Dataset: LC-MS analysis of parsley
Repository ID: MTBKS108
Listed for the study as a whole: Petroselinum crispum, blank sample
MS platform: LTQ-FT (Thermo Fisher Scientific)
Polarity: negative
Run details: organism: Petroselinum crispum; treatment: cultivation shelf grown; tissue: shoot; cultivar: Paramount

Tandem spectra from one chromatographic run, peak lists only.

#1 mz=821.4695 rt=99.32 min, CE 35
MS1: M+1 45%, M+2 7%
| m/z | rel. int. |
|---|---|
| 249.1466 | 79 |
| 253.2618 | 28 |
| 265.0648 | 14 |
| 289.2762 | 760 |
| 307.2739 | 157 |
| 315.2355 | 24 |
| 361.2256 | 14 |
| 431.4587 | 26 |
| 461.1795 | 12 |
| 463.3574 | 31 |
| 476.4426 | 14 |
| 485.2286 | 33 |
| 490.2848 | 47 |
| 507.3311 | 133 |
| 525.2712 | 210 |
| 543.3767 | 40 |
| 578.4954 | 15 |
| 629.4164 | 17 |
| 677.4564 | 16 |
| 685.3915 | 25 |
| 702.3974 | 12 |
| 717.1888 | 34 |
| 757.2958 | 599 |
| 770.6282 | 42 |
| 774.6595 | 161 |
| 775.2735 | 999 |
| 775.9046 | 39 |
| 784.5081 | 57 |
| 785.5286 | 26 |
| 786.7086 | 20 |
| 788.5855 | 33 |
| 793.2112 | 19 |
| 799.3882 | 29 |
| 802.5601 | 55 |
| 803.7536 | 166 |
| 804.9161 | 56 |

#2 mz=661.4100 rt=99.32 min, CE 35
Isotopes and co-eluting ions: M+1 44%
| m/z | rel. int. |
|---|---|
| 186.1156 | 11 |
| 375.2734 | 32 |
| 401.6860 | 13 |
| 404.9269 | 17 |
| 413.2621 | 29 |
| 427.1447 | 34 |
| 433.4200 | 19 |
| 490.2335 | 15 |
| 495.5220 | 19 |
| 497.5998 | 11 |
| 513.5380 | 11 |
| 527.2836 | 13 |
| 531.4228 | 29 |
| 539.2842 | 201 |
| 555.2794 | 11 |
| 556.6933 | 24 |
| 557.4338 | 37 |
| 564.8526 | 16 |
| 571.4058 | 24 |
| 576.1542 | 30 |
| 577.3323 | 22 |
| 578.9679 | 52 |
| 579.6088 | 32 |
| 597.3263 | 197 |
| 602.5085 | 11 |
| 605.2916 | 13 |
| 615.3275 | 999 |
| 617.3810 | 14 |
| 624.8104 | 14 |
| 626.3550 | 56 |
| 633.2845 | 13 |
| 634.7731 | 16 |
| 643.4746 | 114 |
| 644.6360 | 22 |
| 645.6451 | 15 |
| 646.3735 | 15 |

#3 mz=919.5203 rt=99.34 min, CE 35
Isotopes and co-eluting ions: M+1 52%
| m/z | rel. int. |
|---|---|
| 413.4271 | 62 |
| 431.3715 | 65 |
| 487.4550 | 100 |
| 505.3635 | 167 |
| 755.5469 | 47 |
| 773.5756 | 999 |

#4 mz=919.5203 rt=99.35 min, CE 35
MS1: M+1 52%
| m/z | rel. int. |
|---|---|
| 413.3506 | 66 |
| 414.5003 | 24 |
| 431.3755 | 123 |
| 432.4294 | 38 |
| 487.3275 | 118 |
| 488.5069 | 39 |
| 505.3621 | 213 |
| 506.4650 | 74 |
| 755.5883 | 60 |
| 756.4932 | 42 |
| 773.5452 | 999 |
| 774.5358 | 590 |

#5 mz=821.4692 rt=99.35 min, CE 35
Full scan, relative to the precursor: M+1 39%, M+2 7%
| m/z | rel. int. |
|---|---|
| 249.2388 | 200 |
| 253.0229 | 84 |
| 271.3312 | 24 |
| 289.1886 | 530 |
| 289.9396 | 11 |
| 307.2810 | 176 |
| 331.0936 | 14 |
| 454.3248 | 13 |
| 467.1854 | 19 |
| 485.1760 | 62 |
| 491.5262 | 12 |
| 506.7368 | 56 |
| 507.4275 | 104 |
| 513.4136 | 16 |
| 525.2603 | 313 |
| 532.3605 | 10 |
| 535.2911 | 15 |
| 543.2009 | 113 |
| 579.1670 | 25 |
| 581.3849 | 12 |
| 667.4754 | 10 |
| 677.8478 | 24 |
| 725.9809 | 11 |
| 741.5033 | 12 |
| 757.3410 | 594 |
| 760.6236 | 18 |
| 774.6705 | 149 |
| 775.3354 | 999 |
| 776.2003 | 21 |
| 777.7553 | 11 |
| 784.1237 | 27 |
| 785.3657 | 36 |
| 786.8138 | 36 |
| 793.8175 | 28 |
| 803.4371 | 99 |

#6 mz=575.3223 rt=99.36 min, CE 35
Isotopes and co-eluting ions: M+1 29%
| m/z | rel. int. |
|---|---|
| 208.8322 | 24 |
| 245.0042 | 13 |
| 267.0837 | 36 |
| 299.0643 | 28 |
| 311.8030 | 12 |
| 315.3881 | 30 |
| 332.8148 | 11 |
| 342.7842 | 24 |
| 363.4267 | 25 |
| 389.4772 | 16 |
| 457.5568 | 51 |
| 463.4936 | 43 |
| 465.5006 | 50 |
| 472.9255 | 19 |
| 477.2015 | 59 |
| 479.4164 | 208 |
| 485.2213 | 20 |
| 503.4108 | 19 |
| 506.9443 | 27 |
| 510.8705 | 21 |
| 517.8051 | 26 |
| 519.4655 | 999 |
| 521.3888 | 684 |
| 529.1432 | 45 |
| 531.2310 | 275 |
| 534.1175 | 19 |
| 547.3939 | 25 |
| 556.8532 | 147 |
| 557.5596 | 56 |
| 558.2098 | 42 |

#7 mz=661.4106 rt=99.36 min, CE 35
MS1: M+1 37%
| m/z | rel. int. |
|---|---|
| 229.1657 | 19 |
| 237.1283 | 14 |
| 293.2009 | 15 |
| 295.0356 | 25 |
| 305.3240 | 12 |
| 309.3624 | 14 |
| 311.1797 | 13 |
| 365.4480 | 11 |
| 375.2952 | 29 |
| 387.1957 | 12 |
| 393.4331 | 22 |
| 397.7231 | 20 |
| 413.3173 | 21 |
| 445.1232 | 19 |
| 481.5327 | 41 |
| 489.7179 | 12 |
| 507.8057 | 10 |
| 521.5190 | 16 |
| 539.3716 | 93 |
| 553.2888 | 62 |
| 556.9415 | 34 |
| 567.6716 | 15 |
| 571.5689 | 33 |
| 577.6479 | 21 |
| 579.2302 | 82 |
| 579.8572 | 17 |
| 583.5937 | 12 |
| 597.3431 | 380 |
| 598.1699 | 11 |
| 615.2204 | 999 |
| 617.5013 | 18 |
| 643.4127 | 84 |
| 644.2704 | 23 |
| 646.4932 | 10 |

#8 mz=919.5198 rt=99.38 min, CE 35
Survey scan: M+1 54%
| m/z | rel. int. |
|---|---|
| 285.3432 | 15 |
| 413.4216 | 56 |
| 431.4246 | 52 |
| 487.4083 | 97 |
| 505.3532 | 150 |
| 755.6275 | 44 |
| 773.5433 | 999 |

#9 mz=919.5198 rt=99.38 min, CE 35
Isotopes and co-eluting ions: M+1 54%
| m/z | rel. int. |
|---|---|
| 413.3259 | 94 |
| 414.3719 | 26 |
| 431.3893 | 109 |
| 432.3685 | 27 |
| 487.3876 | 104 |
| 488.4370 | 50 |
| 505.3634 | 240 |
| 506.3589 | 72 |
| 755.5351 | 45 |
| 756.5247 | 35 |
| 773.5529 | 999 |
| 774.5997 | 773 |

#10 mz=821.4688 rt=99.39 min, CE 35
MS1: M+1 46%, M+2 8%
| m/z | rel. int. |
|---|---|
| 245.1438 | 27 |
| 249.1500 | 165 |
| 253.1036 | 31 |
| 271.3008 | 22 |
| 289.2125 | 653 |
| 307.2723 | 242 |
| 381.2911 | 12 |
| 445.2482 | 11 |
| 467.4532 | 15 |
| 485.1131 | 37 |
| 491.3858 | 24 |
| 507.2073 | 137 |
| 525.1831 | 253 |
| 539.4132 | 16 |
| 543.3162 | 104 |
| 577.5578 | 18 |
| 655.6679 | 11 |
| 677.4493 | 10 |
| 679.5006 | 16 |
| 744.9792 | 18 |
| 757.3765 | 500 |
| 773.6019 | 10 |
| 774.5672 | 107 |
| 775.3469 | 999 |
| 784.5474 | 28 |
| 785.3423 | 17 |
| 802.2275 | 36 |
| 803.2582 | 75 |
| 815.9111 | 14 |

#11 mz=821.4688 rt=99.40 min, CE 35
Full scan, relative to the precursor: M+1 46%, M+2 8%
| m/z | rel. int. |
|---|---|
| 249.2068 | 194 |
| 250.2965 | 20 |
| 253.2256 | 20 |
| 289.1716 | 452 |
| 290.2558 | 117 |
| 307.3186 | 186 |
| 308.1674 | 35 |
| 485.0776 | 66 |
| 486.1383 | 39 |
| 490.7554 | 19 |
| 492.3428 | 42 |
| 495.7566 | 21 |
| 499.1160 | 16 |
| 507.3075 | 129 |
| 508.4060 | 60 |
| 525.1548 | 232 |
| 526.6178 | 15 |
| 539.5361 | 17 |
| 543.1323 | 102 |
| 568.3758 | 26 |
| 652.6214 | 24 |
| 675.6151 | 17 |
| 678.8487 | 17 |
| 680.2905 | 26 |
| 716.0851 | 48 |
| 722.7380 | 20 |
| 757.2264 | 439 |
| 758.2715 | 136 |
| 758.9371 | 20 |
| 760.8610 | 17 |
| 775.2516 | 999 |
| 776.1669 | 264 |
| 784.4902 | 23 |
| 786.5276 | 171 |
| 803.8224 | 65 |
| 804.5459 | 59 |

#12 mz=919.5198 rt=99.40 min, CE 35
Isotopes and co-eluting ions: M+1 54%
| m/z | rel. int. |
|---|---|
| 413.3043 | 42 |
| 414.4104 | 33 |
| 431.3195 | 62 |
| 432.4537 | 69 |
| 433.3262 | 11 |
| 487.4039 | 51 |
| 488.4198 | 83 |
| 489.4664 | 21 |
| 505.3682 | 89 |
| 506.3961 | 156 |
| 507.3857 | 55 |
| 756.5020 | 64 |
| 757.5071 | 27 |
| 773.5734 | 190 |
| 774.5617 | 999 |
| 775.6303 | 464 |
